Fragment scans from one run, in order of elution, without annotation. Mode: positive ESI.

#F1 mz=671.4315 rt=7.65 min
VS (> 70 %): m/z 671.4301
S (30–70 %): m/z 131.0749
M (10–30 %): m/z 635.4180	635.9210
W (≤ 10 %): m/z 103.0814	115.0823	117.0963	132.0798	133.0912	151.0897	288.1616	305.2011	636.4286	667.4327

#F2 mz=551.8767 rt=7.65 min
VS (> 70 %): m/z 117.0956	525.3506
S (30–70 %): m/z 175.1374	313.2756	389.2163	525.8565
M (10–30 %): m/z 117.0618	118.1009	145.0910	331.1751	389.2497	447.2601	505.3070	526.3541

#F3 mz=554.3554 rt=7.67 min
VS (> 70 %): m/z 554.3551
W (≤ 10 %): m/z 81.0360	117.0944	145.0910	175.1375	313.2775	331.1714	331.2079	389.2171	447.2592	505.3020	518.8535	525.3541	525.8544

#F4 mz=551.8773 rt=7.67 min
VS (> 70 %): m/z 525.3513
S (30–70 %): m/z 117.0961	145.0875	175.1371	389.2144	447.2586	525.8547
M (10–30 %): m/z 99.0841	115.0815	313.2766	331.1822	389.2478	503.3213	505.3038

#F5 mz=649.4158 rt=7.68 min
VS (> 70 %): m/z 649.4150
M (10–30 %): m/z 131.0750	613.4042	613.9072
W (≤ 10 %): m/z 99.0829	103.0806	132.0786	133.0880	175.1360	247.1576	614.4025	614.8987	647.3981	647.4347

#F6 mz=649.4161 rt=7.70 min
VS (> 70 %): m/z 649.4161
M (10–30 %): m/z 131.0748	613.4075	613.9080
W (≤ 10 %): m/z 117.0955	132.0789	175.1391	176.1414	255.1608	279.2321	614.4069	614.9092	646.3853	647.4391

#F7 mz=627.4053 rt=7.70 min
VS (> 70 %): m/z 627.4031
M (10–30 %): m/z 131.0749	591.3940	591.8906
W (≤ 10 %): m/z 103.0805	117.0950	132.0783	175.1391	176.1420	327.1717	567.6938	592.3979	592.8898	598.8896

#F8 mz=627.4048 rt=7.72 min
VS (> 70 %): m/z 627.4026
M (10–30 %): m/z 131.0755
W (≤ 10 %): m/z 103.0832	115.0791	117.0975	175.1368	233.1758	317.1808	335.1898	361.1908	419.2292	591.3914	591.8978	592.3994

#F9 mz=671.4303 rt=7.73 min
VS (> 70 %): m/z 671.4302
W (≤ 10 %): m/z 103.0439	117.0965	131.0754	175.1378	186.1273	233.1773	255.1617	348.2899	391.1897	449.2402	635.4187	642.4284	642.9288

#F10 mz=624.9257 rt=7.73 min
VS (> 70 %): m/z 622.0302
S (30–70 %): m/z 117.0955	131.0757	591.3865	591.8969
M (10–30 %): m/z 175.1385	233.1778	323.1966	348.2872	477.2653	540.0092	598.4035	621.4736	623.0339

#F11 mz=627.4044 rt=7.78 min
VS (> 70 %): m/z 627.4035
W (≤ 10 %): m/z 99.0863	103.0453	117.0962	157.1109	175.1361	348.2893	361.1856	389.2571	419.2246	477.2643	535.3094	593.3468	598.4009

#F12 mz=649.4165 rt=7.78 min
VS (> 70 %): m/z 649.4166
W (≤ 10 %): m/z 117.0964	157.1068	175.1371	233.1787	347.1740	389.2548	405.2146	463.2576	471.3795	521.2963	620.4146	637.3776	647.4135

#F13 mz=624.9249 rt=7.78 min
VS (> 70 %): m/z 117.0968	622.0274
S (30–70 %): m/z 175.1374	419.2300
M (10–30 %): m/z 103.0449	115.0795	348.2888	361.1861	389.2525	477.2693	593.3480	598.4017	598.9021	623.0323

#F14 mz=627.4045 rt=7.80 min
VS (> 70 %): m/z 627.4035
W (≤ 10 %): m/z 81.0364	99.0859	103.0435	117.0955	175.1385	233.1787	361.1859	419.2262	477.2685	535.3088	593.3496	598.3973	598.9036

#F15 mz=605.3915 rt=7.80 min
VS (> 70 %): m/z 605.3889
W (≤ 10 %): m/z 103.0441	117.0958	157.1258	165.0952	175.1381	233.1786	313.2027	317.1609	375.2018	433.2458	491.2829	576.3862	576.8874

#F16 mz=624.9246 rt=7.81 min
VS (> 70 %): m/z 622.0269
S (30–70 %): m/z 175.1354
M (10–30 %): m/z 99.0854	103.0449	117.0963	233.1801	313.2016	361.1856	419.2272	535.3088	593.3511	598.4000	598.9072	623.0307

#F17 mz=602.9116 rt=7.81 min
VS (> 70 %): m/z 117.0961	165.0943	175.1375	576.3917
S (30–70 %): m/z 233.1799	313.2032	375.1998	433.2418	491.2787	549.3296	576.8908
M (10–30 %): m/z 87.0504	131.0746	389.2515

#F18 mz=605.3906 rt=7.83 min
VS (> 70 %): m/z 605.3902
W (≤ 10 %): m/z 103.0440	117.0955	165.0964	175.1376	233.1785	313.2031	375.2052	433.2406	491.2843	549.3265	576.3841	576.8862	603.3326

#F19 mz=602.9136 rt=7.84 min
VS (> 70 %): m/z 103.0450	117.0964	433.2464	549.3261
S (30–70 %): m/z 99.0857	165.0949	175.1368	233.1794	265.0506	375.2049	459.2519	491.2864	576.3873	576.8768

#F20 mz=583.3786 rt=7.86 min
VS (> 70 %): m/z 583.3782
W (≤ 10 %): m/z 117.0609	117.0958	131.0744	145.0902	175.1397	233.1806	255.1634	339.2910	371.2391	389.2209	447.2616	554.3747	554.8765

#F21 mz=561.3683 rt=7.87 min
VS (> 70 %): m/z 561.3652
S (30–70 %): m/z 525.3533	525.8550
M (10–30 %): m/z 131.0750	558.0191	558.3543	558.7020
W (≤ 10 %): m/z 87.0477	117.0620	117.0966	145.0917	331.2083	526.3619	559.3885

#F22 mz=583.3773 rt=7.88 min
VS (> 70 %): m/z 583.3776
W (≤ 10 %): m/z 117.0968	145.0903	175.1358	331.1767	339.2947	389.2170	389.2520	447.2605	505.2990	554.3790	554.8745	555.3803	563.3451

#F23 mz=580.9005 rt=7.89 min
VS (> 70 %): m/z 554.3779
S (30–70 %): m/z 117.0965	175.1369	339.2935	554.8713
M (10–30 %): m/z 108.0916	117.0597	145.0905	233.1762	389.2149	389.2491	447.2609	505.2993	563.3438

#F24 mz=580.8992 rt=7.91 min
VS (> 70 %): m/z 145.0907	554.3737
S (30–70 %): m/z 117.0597	117.0944	175.1356	233.1810	313.2006	339.2910	389.2167	447.2551	447.2934	505.3011	554.8756
M (10–30 %): m/z 331.1782

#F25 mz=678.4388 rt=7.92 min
VS (> 70 %): m/z 678.4364
W (≤ 10 %): m/z 87.0484	103.0437	108.0918	117.0970	131.0757	157.1279	175.1376	233.1804	579.3386	642.4255	642.9321	643.4269	649.4412

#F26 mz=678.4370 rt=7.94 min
VS (> 70 %): m/z 678.4373
W (≤ 10 %): m/z 87.0480	103.0434	108.0918	117.0957	131.0753	157.1255	175.1375	233.1775	313.1956	389.2544	637.3787	642.4362	642.9269

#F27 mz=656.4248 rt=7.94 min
VS (> 70 %): m/z 656.4245
W (≤ 10 %): m/z 103.0452	117.0955	131.0744	175.1374	186.1286	313.2022	419.2244	535.3051	593.3499	620.4125	620.9032	621.4111	627.4202

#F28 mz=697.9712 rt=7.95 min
VS (> 70 %): m/z 117.0951	175.1383	694.4629
S (30–70 %): m/z 103.0438	186.1270	233.1799	391.1953	565.3195	671.4350
M (10–30 %): m/z 99.0852	108.0918	671.9512	681.4037	694.9536

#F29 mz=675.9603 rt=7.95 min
VS (> 70 %): m/z 117.0966	175.1375
S (30–70 %): m/z 157.1281	233.1762
M (10–30 %): m/z 99.0854	103.0456	108.0907	157.1072	186.1273	389.2531	521.2973	637.3843	649.4312	649.9387

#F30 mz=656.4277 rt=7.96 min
VS (> 70 %): m/z 656.4252
W (≤ 10 %): m/z 103.0442	115.0804	117.0955	131.0766	147.0699	175.1380	233.1783	313.2025	371.2435	419.2282	627.4200	627.9277	651.3953

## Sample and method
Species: Mus musculus
Mass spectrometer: impact
Preparation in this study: Frozen fecal pellets extracted with 50% methanol; reverse-phase C18 LC-MS on a Bruker maXis Impact QTOF, ESI positive mode.
This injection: health: healthy; infection phase: post; latitude and longitude as deposited: 32.84 N, 117.26 W; material: feces; treatment: uninfected control; time: day 49 post-infection; extract: 50% methanol; method: LC-MS C18 positive ESI, maXis Impact
